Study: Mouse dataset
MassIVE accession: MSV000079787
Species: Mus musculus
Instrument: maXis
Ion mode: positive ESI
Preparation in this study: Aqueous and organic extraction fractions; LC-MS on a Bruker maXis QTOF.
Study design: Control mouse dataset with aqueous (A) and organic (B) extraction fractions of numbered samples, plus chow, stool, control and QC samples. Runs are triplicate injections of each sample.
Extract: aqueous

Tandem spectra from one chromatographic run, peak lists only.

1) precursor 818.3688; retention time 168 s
strong (>30%): 818.3659
medium (5-30%): 129.1018 138.0557 187.1425 201.1161 215.1042 231.1301 328.1659 334.1475 358.1415 377.1380 406.1671 426.1779 447.2423 529.2466 600.2750 606.2237 629.3137 655.3204 687.2717 707.9294 815.8820

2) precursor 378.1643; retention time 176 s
strong (>30%): 110.0693 138.0560 172.0887 185.0912 237.0886 243.0881 263.1391 281.0833
medium (5-30%): 120.0813 136.0728 139.0911 147.1130 175.1211 213.0859 215.1372 223.0771 244.0927 254.1167 264.1429 272.1333 312.1222 376.1896

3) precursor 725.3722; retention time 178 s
strong (>30%): 129.1018 187.1053 234.1452 301.1486 333.2137 414.2316 513.2979 725.3695
medium (5-30%): 132.1018 136.0744 147.1132 186.1216 199.1480 283.1409 286.1285 302.1452 386.2295 396.2297 415.2338 495.2964 605.2377 722.2437

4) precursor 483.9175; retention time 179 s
strong (>30%): 110.0701 116.0720 120.0783 129.1013 130.0868 136.0744 155.0479 156.0756 157.0599 175.1193 186.1190 187.1436 223.1501 226.1526 234.1439 272.1011 283.1359 290.1039 333.2087 342.2137 414.2362 481.2752

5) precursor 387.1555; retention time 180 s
strong (>30%): 387.1537
medium (5-30%): 129.0664 129.1011 134.0601 136.0719 146.0611 162.0906 164.1188 173.1299 175.1174 187.1053 194.1173 201.1282 210.0675 212.0966 257.0909 304.1352 343.1244 344.1660 369.1461 385.1704 385.2192

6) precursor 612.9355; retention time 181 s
strong (>30%): 101.0704 102.0541 110.0699 129.1005 145.0597 148.0560 156.0776 172.0710 173.0564 183.1097 186.0835 190.0834 227.0710 228.1357 244.0910 247.1270 283.1020 301.1170 368.1198 505.1756 589.7452 611.2919

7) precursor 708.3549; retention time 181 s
strong (>30%): 102.0542 129.0995 184.1540 187.0732 195.0755 213.0839 213.1226 217.0803 222.1258 258.1068 387.1482 571.3025 585.3081 682.3898 706.2589 706.3449 708.3646
medium (5-30%): 147.0751 151.0347 159.0770 332.1275 628.3539

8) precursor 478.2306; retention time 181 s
strong (>30%): 167.0840 173.1280 260.1086 261.0879
medium (5-30%): 102.0526 110.0697 116.0684 129.1035 130.0870 136.0748 143.1202 150.0582 151.0434 155.1171 187.1055 213.0836 243.0805 244.1649 262.1052 302.1183 333.1653 476.1769

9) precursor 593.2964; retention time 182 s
strong (>30%): 129.1011 183.1445 191.0822 203.1015 205.0963 213.0874 385.2155
medium (5-30%): 120.0804 169.0955 198.1203 217.0773 236.1262 240.1296 258.1176 286.1275 315.1646 321.1775 438.1885 445.2147 465.1992 525.2673 591.2902

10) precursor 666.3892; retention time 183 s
strong (>30%): 110.0696 129.1021 130.0846 147.0764 164.1187 183.1470 201.1201 209.1376 235.1142 237.1339 287.1258 294.1873 308.1618 332.2065 339.1434 350.2192 448.2478 520.3247 622.0198 622.0312 666.3923
medium (5-30%): 186.1254

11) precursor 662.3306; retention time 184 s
strong (>30%): 106.0491 129.1010 157.0938 183.1460 184.1064 185.0894 195.0753 212.1024 217.0812 220.1414 258.1069 266.1487 307.1794 308.1606 309.1600 313.1848 325.1876 326.1894 525.2689 585.2839 619.3006
medium (5-30%): 291.1368

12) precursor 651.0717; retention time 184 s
strong (>30%): 129.1013 138.0515 157.0965 185.0912 213.0843 216.1339 217.0783 240.1370 341.1488 456.7436
medium (5-30%): 156.0723 195.0775 200.1022 230.1104 231.1018 297.1174 344.1844 405.1951 405.6832 439.1920 442.2299 457.2436

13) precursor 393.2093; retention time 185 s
strong (>30%): 393.2085
medium (5-30%): 120.0795 124.0748 129.0999 131.0485 136.0713 147.1115 149.0235 153.0726 166.0559 169.0958 169.1328 173.0898 177.0295 177.1031 190.1300 234.1287 300.1218 391.2087
weak (<5%): 173.1279 175.1172 250.1494

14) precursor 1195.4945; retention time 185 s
strong (>30%): 190.1065 218.0651 346.1133
medium (5-30%): 100.0747 126.0557 158.0799 171.0654 182.0419 191.1093 200.0540 260.0719 286.0911 302.0851 304.1022 310.0889 328.1046 347.1146 364.1236 552.1927 553.2280 1195.4969
weak (<5%): 140.0692

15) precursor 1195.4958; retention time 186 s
strong (>30%): 190.1076 218.0657 346.1139
medium (5-30%): 100.0757 126.0520 129.0525 138.0542 191.1101 200.0561 204.0872 260.0757 286.0944 302.1750 304.1023 310.0906 328.1075 347.1125 364.1296 365.1234 694.2980 887.3556 1195.4921

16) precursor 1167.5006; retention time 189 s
strong (>30%): 190.1070 218.0643 346.1123
medium (5-30%): 100.0750 126.0536 140.0686 191.1088 200.0575 219.0704 284.0755 286.0901 304.1021 310.0943 328.1013 347.1136 364.1227 552.1866 553.2152 887.3391 1167.4996
weak (<5%): 302.0889 365.1243

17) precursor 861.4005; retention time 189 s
strong (>30%): 372.1180 373.2064 861.3964
medium (5-30%): 147.1129 172.0964 174.0545 189.0837 207.0663 227.0987 228.1000 283.1458 289.0824 324.0634 334.1472 341.1835 355.1078 362.1432 374.2125 390.1272 464.2130 471.1899 489.2058

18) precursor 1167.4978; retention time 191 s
strong (>30%): 190.1066 218.0657
medium (5-30%): 100.0752 126.0546 140.0683 171.0652 189.0736 191.1131 210.0778 219.0675 259.0912 260.0709 286.0936 303.1231 304.1031 315.1583 333.1648 346.1141 364.1227 365.1264 520.2406 1167.4985

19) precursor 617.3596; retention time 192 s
strong (>30%): 617.3623
medium (5-30%): 120.0772 129.1013 183.1480 206.1168 211.1534 225.1211 226.1152 230.1107 253.1657 257.1215 297.1145 313.1859 340.1999 357.1862 399.2347 470.3030 477.9853 498.2980 540.0059 555.3599 615.3386

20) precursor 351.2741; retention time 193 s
strong (>30%): 110.0677 112.0907 114.0665 120.0789 123.0499 129.1020 132.0095 155.0776 173.0717 216.1060 237.1241 245.1293 248.1272 274.1546 290.1391
medium (5-30%): 107.0467 130.0898 159.1149 162.0557 166.0585 271.1464 290.1647

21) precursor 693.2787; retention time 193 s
strong (>30%): 170.0556 213.1225 214.1260
medium (5-30%): 129.1011 173.1282 201.1228 202.0817 212.0931 215.1372 229.1165 264.0995 267.1398 281.0975 311.1082 329.1147 424.1824 460.2200 461.2153 551.2405 558.2789 587.1909 691.3047

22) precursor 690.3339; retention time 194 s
strong (>30%): 213.1224
medium (5-30%): 110.0710 136.0762 170.0565 173.1306 201.1248 212.0892 214.1252 248.0959 264.1018 301.1197 311.1028 312.1009 313.1086 326.2045 329.1165 347.1322 369.1315 382.1352 394.1746 424.1807 460.2137

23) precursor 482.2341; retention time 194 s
strong (>30%): 110.0709 120.0792 129.0643 129.1017 136.0746 155.0818 156.0761 169.0974 171.1127 182.0810 183.1453 206.1143 213.1254 240.1300 244.1314 251.1196 254.1354 261.1547 269.0617 269.1575 323.1077
medium (5-30%): 307.1067

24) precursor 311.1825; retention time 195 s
strong (>30%): 120.0809 152.0823 293.1733 309.1801 309.2275 311.1824
medium (5-30%): 91.0542 96.0431 106.0626 130.0670 130.0867 132.0784 134.0909 136.0800 137.0542 146.0711 172.1057 207.0926 251.1362 254.0582 297.1475 309.1092

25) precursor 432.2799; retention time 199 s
strong (>30%): 110.0697 129.1008 133.0835 145.0265 173.0894 175.1145 177.0538 177.1125 183.1107 183.1544 185.1272 221.1263 227.1018 267.1356 300.1766 334.1787 370.2197
medium (5-30%): 158.0935 167.0694 243.1306 397.1693 415.2555

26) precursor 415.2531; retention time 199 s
strong (>30%): 110.0676 129.1010 130.0663 136.0732 146.0594 156.0752 159.0921 175.1171 176.0831 177.0537 189.0739 190.1257 201.1221 215.1381 229.1559 250.1399 255.0643 327.1274
medium (5-30%): 102.0510 158.1159 161.0501 413.1625

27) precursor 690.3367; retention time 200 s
strong (>30%): 213.1228
medium (5-30%): 116.0683 129.1012 136.0634 147.1134 203.0861 211.1416 213.0870 214.1252 226.1250 244.1314 250.0857 311.1021 329.1140 347.1269 397.2184 442.2070 460.2085 501.2775 551.2552 688.2975 690.3381

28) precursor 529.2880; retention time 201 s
strong (>30%): 102.0560 116.0697 129.0996 130.0491 130.0864 136.0753 157.1333 159.0720 166.0892 169.0957 173.1276 185.1266 195.0734 197.1266 200.1413 201.0875 213.1243 215.1363 235.1171 249.1199 315.1693 509.2260

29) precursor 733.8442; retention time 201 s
strong (>30%): 227.0657 245.0763 288.1168 316.1140 387.1512
medium (5-30%): 147.1141 159.0750 187.0707 199.0742 226.1194 228.0690 248.1583 258.1068 286.1016 304.1138 317.1158 349.2056 388.1526 462.2949 486.2184 502.1755 520.1884

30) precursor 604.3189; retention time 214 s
strong (>30%): 110.0696 129.1015 180.1016 185.1285 187.1060 197.1309 201.1220 206.1178 213.0887 223.1432 228.1699 254.1503 274.1084 275.1765 341.1428 454.2657 460.1870 520.2824 550.2877 586.3110 604.3229
medium (5-30%): 171.0711

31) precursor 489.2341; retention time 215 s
strong (>30%): 297.1100 489.2336
medium (5-30%): 110.0698 113.0690 120.0813 129.1012 130.0455 136.0764 200.1129 201.1268 219.0655 229.1570 244.0930 252.0946 255.1004 257.0917 288.1215 366.1682 394.1643 409.1768 471.2286 472.2217

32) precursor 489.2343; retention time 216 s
strong (>30%): 489.2317
medium (5-30%): 100.0494 102.0566 112.0849 116.0691 120.0801 136.0753 157.1328 175.1178 183.1160 199.1005 200.1427 201.1255 219.0611 255.1023 257.0891 297.1105 300.1126 331.1302 411.1894 471.2264 472.1940

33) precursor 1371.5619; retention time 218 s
strong (>30%): 190.1059 218.0656 346.1118 352.1586 364.1216
medium (5-30%): 126.0544 140.0686 158.0816 189.0760 200.0564 273.1191 286.0909 302.0854 304.1009 310.0894 328.0981 347.1125 353.1648 552.1885 698.2374 1049.4135 1371.5564

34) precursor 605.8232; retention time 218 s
strong (>30%): 110.0689 120.0822 129.1029 136.0747 156.0785 159.0840 169.0936 169.1336 171.0764 201.1265 202.0840 202.1228 206.1177 211.1418 216.1183 256.0948 274.1045 331.2030 486.2427 520.2823 603.3481 604.3217

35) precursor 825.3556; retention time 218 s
strong (>30%): 825.3478
medium (5-30%): 120.0795 155.0798 175.1211 183.1071 212.0990 213.1203 215.1418 231.1328 268.1588 286.1435 290.1511 299.1273 425.1387 438.1174 504.2167 537.2863 583.2532 679.2784 731.3994 822.3417 822.4500

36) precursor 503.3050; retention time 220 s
strong (>30%): 104.0527 110.0702 120.0804 130.0857 133.0848 136.0755 143.1179 155.0782 156.0781 164.1052 175.1143 187.1097 201.1214 203.0676 227.1053 243.1380 249.1273 260.0852 273.0644 310.1403 343.2039 501.2190

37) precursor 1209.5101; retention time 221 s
strong (>30%): 190.1072 218.0656
medium (5-30%): 100.0750 191.1103 200.0553 219.0690 286.0923 302.0862 304.1030 310.0929 328.1030 346.1132 347.1161 364.1238 1209.5115
weak (<5%): 126.0551 140.0694 158.0808 182.0456 260.0776 552.1894 698.2491

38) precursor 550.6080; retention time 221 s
strong (>30%): 102.0574 120.0796 129.1010 136.0746 175.1177 198.0905 240.0962 295.1422
medium (5-30%): 129.0674 147.0712 155.0803 157.0592 201.0873 212.1028 226.1144 244.1261 249.1245 271.1328 271.1731 392.1532 393.1290 531.3141

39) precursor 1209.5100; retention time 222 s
strong (>30%): 190.1071 218.0656 346.1130
medium (5-30%): 100.0752 110.0580 126.0536 138.0538 191.1110 200.0549 219.0688 286.0907 302.0861 304.1027 310.0922 328.1009 347.1170 364.1234 552.1932 1209.5061
weak (<5%): 158.0813 182.0428 189.0746

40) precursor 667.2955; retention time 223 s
strong (>30%): 129.1023 140.0718 142.0854 155.0807 164.0708 182.0807 201.1239 204.0674 206.0819 213.0806 215.1385 226.1498 249.1045 259.1033 313.1181 345.1429 345.1738 477.1909 622.0325 625.2857 665.2869 665.3235

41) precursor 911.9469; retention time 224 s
strong (>30%): 316.1144 387.1498 911.9480
medium (5-30%): 129.1018 147.1102 227.0637 245.0764 258.1074 260.1945 261.2023 288.1186 317.1173 369.1394 388.1523 446.2269 486.2185 503.3105 601.2390 604.3647 702.2817 705.4131 706.4170

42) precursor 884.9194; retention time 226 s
strong (>30%): 302.0985 401.1670
medium (5-30%): 102.0553 173.0561 187.0717 267.1103 274.1067 284.0831 286.1354 303.1001 356.1472 373.1714 402.1690 472.2390 497.2607 500.2331 501.2326 505.2222 698.2925 819.3741 819.8812 884.9156

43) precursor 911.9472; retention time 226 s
strong (>30%): 316.1135 387.1507 911.9539
medium (5-30%): 129.1017 137.0602 147.1110 227.0670 245.0759 246.0813 288.1179 299.1403 369.1486 388.1517 486.2253 487.2156 520.2002 612.3019 734.3307 754.3687 759.8796 909.3806 910.4101

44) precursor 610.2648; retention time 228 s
strong (>30%): 120.0801 174.0576 175.1180 322.1860 610.2637
medium (5-30%): 115.0842 129.0995 185.0945 190.0950 199.1084 201.0887 201.1223 207.1125 227.0658 229.1488 235.1085 244.1656 248.1560 319.1802 323.1867 502.2455 608.2651

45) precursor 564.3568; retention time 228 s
strong (>30%): 120.0792 129.1009 133.0848 136.0737 177.1097
medium (5-30%): 110.0714 147.0733 173.0902 173.1298 201.1200 212.1029 215.1376 217.0860 226.1198 244.1272 245.1291 260.1077 341.1342 388.1584 401.1837 547.3248 562.2562

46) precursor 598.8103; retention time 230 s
strong (>30%): 129.1036 199.1065 201.1223 215.1008 226.1551 227.1014 228.1339 244.1643 251.1081 266.1100 329.1441 379.2156 441.1983 505.7773
medium (5-30%): 120.0773 183.1129 200.1393 282.1669 395.1554 428.2035 479.2677 506.2686

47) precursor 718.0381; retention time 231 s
strong (>30%): 129.1006 213.0865 226.1175 240.1378 344.1239 718.0367
medium (5-30%): 102.0529 130.0842 136.0750 147.1135 173.0892 175.1153 183.1484 201.0857 206.0769 209.0930 216.1295 229.1256 244.1252 415.1671 456.2044 475.3113

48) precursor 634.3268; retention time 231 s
strong (>30%): 110.0695 129.1008 130.0826 136.0742 147.1134 173.0889 175.1134 201.0864 214.1519 226.1233 227.1016 244.1643 259.0946 284.1225 330.1793 340.1684 358.1760 426.2286 443.2607 453.2392 471.2496 505.7746

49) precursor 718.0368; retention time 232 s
strong (>30%): 129.1015 226.1175 718.0407
medium (5-30%): 116.0684 130.1035 147.1113 185.0931 187.1026 195.1106 198.1269 200.1299 201.1175 212.1378 213.0865 216.1313 227.1033 244.1290 344.1222 440.2476 477.2503 544.2099 612.3250

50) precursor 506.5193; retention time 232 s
strong (>30%): 110.0709 120.0786 129.1006 136.0731 163.1116 183.1446 187.0846 187.1078 187.1463 211.1441 213.1254 215.1413 229.1481 261.1588 267.1352 314.1104 395.1837 403.1181 411.1727 427.1701 461.2175 487.2512

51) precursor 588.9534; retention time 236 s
strong (>30%): 120.0798 129.1012 147.1108 207.1124 226.1198 244.1282
medium (5-30%): 185.0906 187.0684 198.1224 209.0934 213.0867 218.1500 227.1217 235.1057 245.1307 346.2440 348.1897 461.2695 462.2300 530.1918 549.2645 569.2512

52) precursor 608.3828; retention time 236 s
strong (>30%): 110.0706 129.1014 133.0854 134.0919 136.0732 141.1035 156.0762 177.1112 185.0897 187.0703 187.1059 199.0692 229.1208 245.0739 285.1167 355.1720 366.1849 370.1846 410.1713 591.3516
medium (5-30%): 293.1476 589.2690

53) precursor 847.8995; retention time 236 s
strong (>30%): 129.1014 147.1128 226.1216 245.1600 370.1354 710.3328 774.8483 847.8998
medium (5-30%): 102.0550 130.1034 181.0610 212.1019 217.0774 262.1207 337.1537 341.1413 463.1802 567.1813 594.7674 717.3442 845.3576 846.3137

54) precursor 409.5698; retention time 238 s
strong (>30%): 115.0850 120.0824 129.1001 130.0636 136.0755 141.0658 147.1126 155.0925 156.0718 159.0830 166.0909 175.1202 177.0322 192.1045 197.1299 201.1220 202.1079 227.1008 242.1864 326.2046 346.1428
medium (5-30%): 165.0932

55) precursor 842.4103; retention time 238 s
strong (>30%): 145.0613 156.0791 171.1489 199.1433 227.0985 244.0889 259.1049 298.1373 313.1279 330.1746 358.1701 440.2122 457.2479 556.3093 704.3009 714.3433 827.4504 840.4538
medium (5-30%): 244.1246 412.2139 452.2216 458.2701

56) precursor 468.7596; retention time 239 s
strong (>30%): 101.0702 110.0705 120.0796 129.1026 136.0751 147.0439 159.1133 175.1194 177.0535 197.1272 201.1189 204.1020 213.0801 214.1028 226.1200 239.1140 250.1266 299.1353 322.2157 327.1337 467.1540 467.2498

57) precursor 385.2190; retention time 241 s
strong (>30%): 110.0708 120.0796 385.2194
medium (5-30%): 129.1002 143.0817 147.1120 156.0772 161.1079 171.0797 185.0929 194.0475 197.1250 206.1198 213.0814 227.1718 254.1506 255.1739 256.1316 283.1665 326.2069 329.1683 383.2084

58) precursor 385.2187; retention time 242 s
strong (>30%): 147.1119 385.2202
medium (5-30%): 107.0837 110.0695 119.0853 136.0740 143.0802 170.0587 174.1055 181.0848 220.1371 223.1516 247.0747 253.1169 254.1151 256.1325 303.1950 326.2040 329.1827 341.1376 342.2064 383.2050

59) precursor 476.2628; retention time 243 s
strong (>30%): 102.0550 129.1010 130.0867 147.1121 159.0814 166.0845 170.0612 173.0896 175.1197 183.1449 185.0890 187.1076 197.1287 213.0873 215.0999 215.1399 300.1187 312.1570 323.1784 327.0881 353.1497 474.2372

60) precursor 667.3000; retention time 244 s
strong (>30%): 305.1489 327.1337 391.1940 482.2299 591.2800 665.3481
medium (5-30%): 155.0811 187.1080 213.0850 237.1217 259.1024 287.1379 302.1500 306.1454 341.1514 345.1493 367.1280 450.2010 483.2307 484.2391 508.2052 622.0235

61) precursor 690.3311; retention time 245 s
strong (>30%): 213.1228
medium (5-30%): 136.0743 171.0787 197.0945 213.0858 225.1292 226.1534 230.0792 244.1297 272.1530 277.1260 301.1258 311.1070 312.1495 329.1207 415.1601 467.2395 504.2085 512.2320 637.2963 688.3207 690.3403

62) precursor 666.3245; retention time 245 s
strong (>30%): 120.0791 147.1083 185.0906 305.1488 391.1944 392.2023 482.2278
medium (5-30%): 110.0709 116.0691 129.0995 165.1019 201.1208 212.1040 219.1290 237.1236 276.1324 284.1568 341.1460 345.1356 367.1252 648.2850 663.2679

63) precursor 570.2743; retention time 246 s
strong (>30%): 102.0520 120.0806 129.1007 136.0750 148.0718 187.1053 197.1292 206.1156 211.1432 213.0840 213.1238 226.1162 240.1335 243.1343 244.1288 276.1558 288.1296 304.1538 310.1659 323.1995 423.2184 568.2573
